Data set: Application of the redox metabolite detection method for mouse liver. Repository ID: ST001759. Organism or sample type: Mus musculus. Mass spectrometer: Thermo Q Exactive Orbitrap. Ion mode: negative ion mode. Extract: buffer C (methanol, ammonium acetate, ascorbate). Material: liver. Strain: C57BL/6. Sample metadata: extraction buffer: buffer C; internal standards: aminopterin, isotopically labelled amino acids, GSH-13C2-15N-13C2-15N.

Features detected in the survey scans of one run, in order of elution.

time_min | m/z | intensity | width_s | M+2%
2.04 | 349.203 | 2.1e4 | 6 | -
2.06 | 479.298 | 1.3e5 | 16 | -
2.06 | 595.290 | 7.1e4 | 12 | -
2.06 | 606.343 | 9.5e4 | 14 | 25
2.06 | 226.145 | 8.5e4 | 8 | -
2.06 | 197.118 | 7.0e4 | 10 | -
2.06 | 351.055 | 5.0e4 | 9 | -
2.06 | 330.135 | 4.8e4 | 10 | -
2.06 | 522.357 | 4.4e4 | 18 | -
2.06 | 610.375 | 3.1e4 | 9 | -
2.06 | 152.996 | 3.0e4 | 15 | -
2.06 | 139.077 | 2.4e4 | 9 | -
2.06 | 511.312 | 2.1e4 | 7 | -
2.08 | 629.332 | 1.1e5 | 15 | -
2.09 | 476.279 | 1.9e5 | 13 | -
2.09 | 571.290 | 1.5e5 | 13 | -
2.09 | 463.283 | 7.3e4 | 18 | -
2.09 | 459.252 | 7.2e4 | 11 | -
2.09 | 570.342 | 6.2e4 | 15 | -
2.09 | 631.351 | 4.2e4 | 15 | -
2.09 | 482.316 | 3.9e4 | 15 | -
2.09 | 495.329 | 3.6e4 | 16 | -
2.09 | 612.391 | 3.4e4 | 16 | -
2.09 | 461.267 | 3.3e4 | 12 | -
2.09 | 466.294 | 3.2e4 | 6 | -
2.09 | 191.108 | 3.2e4 | 6 | -
2.09 | 455.317 | 2.8e4 | 15 | -
2.09 | 329.191 | 2.7e4 | 6 | -
2.09 | 150.002 | 2.6e4 | 7 | -
2.09 | 240.059 | 2.5e4 | 3 | -
2.09 | 363.018 | 2.4e4 | 6 | -
2.09 | 598.373 | 2.4e4 | 10 | -
2.09 | 520.340 | 2.3e4 | 9 | -
2.09 | 259.097 | 2.1e4 | 6 | -
2.11 | 602.311 | 3.6e4 | 9 | -
2.11 | 298.047 | 2.6e4 | 12 | -
2.11 | 235.134 | 2.2e4 | 22 | -
2.11 | 169.123 | 1.2e5 | 12 | -
2.11 | 457.236 | 7.5e4 | 16 | -
2.11 | 239.165 | 5.9e4 | 9 | -
2.11 | 407.221 | 4.3e4 | 15 | -
2.11 | 349.003 | 3.7e4 | 9 | -
2.11 | 379.141 | 3.5e4 | 12 | -
2.11 | 162.023 | 3.1e4 | 10 | -
2.11 | 180.019 | 3.1e4 | 9 | -
2.11 | 337.239 | 3.0e4 | 4 | -
2.11 | 849.608 | 2.9e4 | 19 | -
2.11 | 540.331 | 2.7e4 | 13 | -
2.11 | 244.155 | 2.6e4 | 6 | -
2.11 | 112.040 | 2.4e4 | 18 | -
2.11 | 542.325 | 2.4e4 | 9 | -
2.11 | 121.066 | 2.3e4 | 7 | -
2.11 | 226.181 | 2.3e4 | 4 | -
2.11 | 474.261 | 2.3e4 | 12 | -
2.11 | 237.150 | 2.2e4 | 16 | -
2.11 | 566.326 | 2.1e4 | 9 | -
2.13 | 317.045 | 3.2e4 | 7 | -
2.14 | 494.326 | 1.3e5 | 15 | -
2.14 | 318.039 | 8.3e4 | 8 | -
2.14 | 243.103 | 7.1e4 | 7 | -
2.14 | 149.010 | 6.1e4 | 15 | -
2.14 | 169.087 | 6.0e4 | 157 | -
2.14 | 431.218 | 5.8e4 | 10 | -
2.14 | 578.310 | 5.3e4 | 14 | -
2.14 | 468.250 | 4.2e4 | 13 | -
2.14 | 411.242 | 3.8e4 | 14 | -
2.14 | 485.291 | 3.2e4 | 13 | -
2.14 | 182.010 | 3.1e4 | 9 | -
2.14 | 130.931 | 3.0e4 | 9 | -
2.14 | 197.987 | 2.9e4 | 7 | -
2.14 | 587.367 | 2.8e4 | 16 | -
2.14 | 90.971 | 2.6e4 | 7 | -
2.14 | 281.140 | 2.6e4 | 9 | -
2.14 | 247.134 | 2.5e4 | 6 | -
2.14 | 865.549 | 2.5e4 | 6 | -
2.14 | 103.040 | 2.3e4 | 6 | -
2.14 | 523.360 | 2.3e4 | 7 | -
2.16 | 450.263 | 7.2e4 | 12 | -
2.16 | 166.041 | 6.9e4 | 16 | -
2.16 | 454.285 | 6.1e4 | 12 | -
2.16 | 464.278 | 4.7e4 | 15 | -
2.16 | 518.326 | 4.1e4 | 10 | -
2.16 | 167.038 | 3.9e4 | 9 | -
2.16 | 167.108 | 3.2e4 | 24 | -
2.16 | 768.553 | 3.1e4 | 7 | -
2.16 | 250.064 | 2.9e4 | 7 | -
2.16 | 267.144 | 2.4e4 | 19 | -
2.16 | 333.008 | 2.4e4 | 7 | -
2.16 | 251.165 | 2.3e4 | 13 | -
2.18 | 457.333 | 2.6e4 | 15 | -
2.19 | 200.129 | 2.0e5 | 10 | -
2.19 | 554.312 | 1.3e5 | 15 | -
2.19 | 471.312 | 7.2e4 | 19 | -
2.19 | 154.943 | 3.2e4 | 16 | -
2.19 | 198.114 | 3.0e4 | 13 | -
2.19 | 492.310 | 2.8e4 | 15 | -
2.19 | 647.346 | 2.5e4 | 15 | -
2.19 | 197.155 | 2.5e4 | 6 | -
2.19 | 290.143 | 2.4e4 | 3 | -
2.19 | 337.039 | 2.4e4 | 12 | -
2.19 | 131.071 | 2.2e4 | 6 | -
2.19 | 299.150 | 2.1e4 | 10 | -
2.21 | 297.171 | 1.0e5 | 9 | -
2.21 | 329.028 | 4.6e4 | 6 | -
2.21 | 345.265 | 3.5e4 | 6 | -
2.21 | 173.118 | 3.3e4 | 7 | -
2.21 | 823.585 | 3.0e4 | 6 | -
2.21 | 364.180 | 2.6e4 | 7 | -
2.21 | 93.019 | 2.5e4 | 6 | -
2.21 | 365.219 | 2.3e4 | 9 | -
2.21 | 395.230 | 2.1e4 | 7 | -
2.23 | 395.055 | 1.7e5 | 9 | 26
2.23 | 633.367 | 2.3e4 | 12 | -
2.24 | 487.307 | 1.5e5 | 19 | -
2.24 | 516.280 | 8.2e4 | 13 | -
2.24 | 233.075 | 5.2e4 | 7 | -
2.24 | 242.160 | 5.0e4 | 6 | -
2.24 | 555.315 | 4.8e4 | 12 | -
2.24 | 303.139 | 4.3e4 | 5 | -
2.24 | 332.037 | 4.2e4 | 6 | -
2.24 | 277.145 | 4.1e4 | 9 | -
2.24 | 242.140 | 4.0e4 | 7 | -
2.24 | 191.108 | 3.0e4 | 7 | -
2.24 | 211.134 | 2.8e4 | 115 | -
2.24 | 137.941 | 2.7e4 | 27 | -
2.24 | 254.140 | 2.6e4 | 16 | -
2.24 | 292.192 | 2.6e4 | 6 | -
2.24 | 285.207 | 2.5e4 | 7 | -
2.24 | 432.233 | 2.4e4 | 7 | -
2.24 | 528.294 | 2.3e4 | 6 | -
2.24 | 502.291 | 2.3e4 | 4 | -
2.24 | 154.015 | 2.2e4 | 7 | -
2.25 | 351.203 | 2.4e4 | 9 | -
2.26 | 361.202 | 1.3e5 | 9 | -
2.26 | 264.073 | 3.7e4 | 6 | -
2.26 | 297.673 | 3.5e4 | 12 | -
2.26 | 256.155 | 2.6e4 | 19 | -
2.26 | 741.530 | 2.6e4 | 6 | -
2.26 | 288.620 | 2.5e4 | 16 | -
2.26 | 343.192 | 2.1e4 | 7 | -
2.28 | 431.231 | 7.6e4 | 10 | -
2.28 | 488.310 | 4.3e4 | 19 | -
2.28 | 186.114 | 1.6e5 | 9 | -
2.28 | 187.007 | 7.5e4 | 9 | -
2.28 | 305.187 | 3.5e4 | 6 | -
2.28 | 536.266 | 2.8e4 | 13 | -
2.28 | 173.082 | 2.7e4 | 30 | -
2.28 | 236.105 | 2.5e4 | 34 | -
2.28 | 359.187 | 2.4e4 | 7 | -
2.28 | 285.171 | 2.2e4 | 15 | -
2.31 | 209.055 | 7.8e4 | 10 | -
2.31 | 159.103 | 4.8e4 | 21 | -
2.31 | 298.979 | 4.4e4 | 9 | -
2.31 | 249.070 | 4.3e4 | 13 | -
2.31 | 215.111 | 4.0e4 | 9 | -
2.31 | 199.098 | 3.5e4 | 179 | -
2.31 | 252.080 | 3.5e4 | 10 | -
2.31 | 320.151 | 3.3e4 | 9 | -
2.31 | 125.024 | 2.9e4 | 18 | -
2.31 | 277.156 | 2.8e4 | 10 | -
2.31 | 252.043 | 2.5e4 | 6 | -
2.31 | 130.931 | 2.4e4 | 10 | -
2.31 | 197.118 | 2.3e4 | 9 | -
2.31 | 299.044 | 2.2e4 | 6 | -
2.31 | 300.976 | 2.2e4 | 3 | -
2.31 | 295.155 | 2.2e4 | 4 | -
2.31 | 360.160 | 2.2e4 | 6 | -
2.31 | 213.143 | 2.1e4 | 13 | -
2.31 | 141.056 | 2.1e4 | 13 | -
2.33 | 175.025 | 4.5e4 | 9 | -
2.33 | 163.113 | 4.0e4 | 204 | -
2.33 | 213.113 | 3.5e4 | 9 | -
2.33 | 93.019 | 3.0e4 | 9 | -
2.33 | 199.134 | 2.9e4 | 30 | -
2.33 | 291.124 | 2.3e4 | 4 | -
2.35 | 411.133 | 7.5e4 | 9 | -
2.36 | 473.328 | 7.6e4 | 13 | -
2.36 | 268.155 | 6.0e4 | 6 | -
2.36 | 243.171 | 5.0e4 | 8 | -
2.36 | 379.059 | 4.9e4 | 6 | -
2.36 | 228.161 | 4.3e4 | 6 | -
2.36 | 489.323 | 4.3e4 | 16 | -
2.36 | 244.985 | 3.9e4 | 17 | -
2.36 | 188.039 | 3.5e4 | 6 | -
2.36 | 149.995 | 3.5e4 | 10 | -
2.36 | 413.131 | 2.8e4 | 4 | -
2.36 | 208.062 | 2.6e4 | 9 | -
2.36 | 130.096 | 2.4e4 | 7 | -
2.36 | 213.015 | 2.2e4 | 6 | -
2.36 | 239.129 | 2.1e4 | 16 | -
2.38 | 257.176 | 6.5e4 | 9 | -
2.38 | 145.077 | 1.6e5 | 13 | -
2.38 | 216.124 | 1.2e5 | 6 | -
2.38 | 207.012 | 6.9e4 | 9 | -
2.38 | 92.022 | 5.5e4 | 206 | -
2.38 | 162.023 | 5.1e4 | 9 | -
2.38 | 383.084 | 4.8e4 | 9 | -
2.38 | 347.223 | 4.0e4 | 9 | -
2.38 | 185.028 | 3.8e4 | 6 | -
2.38 | 391.604 | 3.2e4 | 9 | -
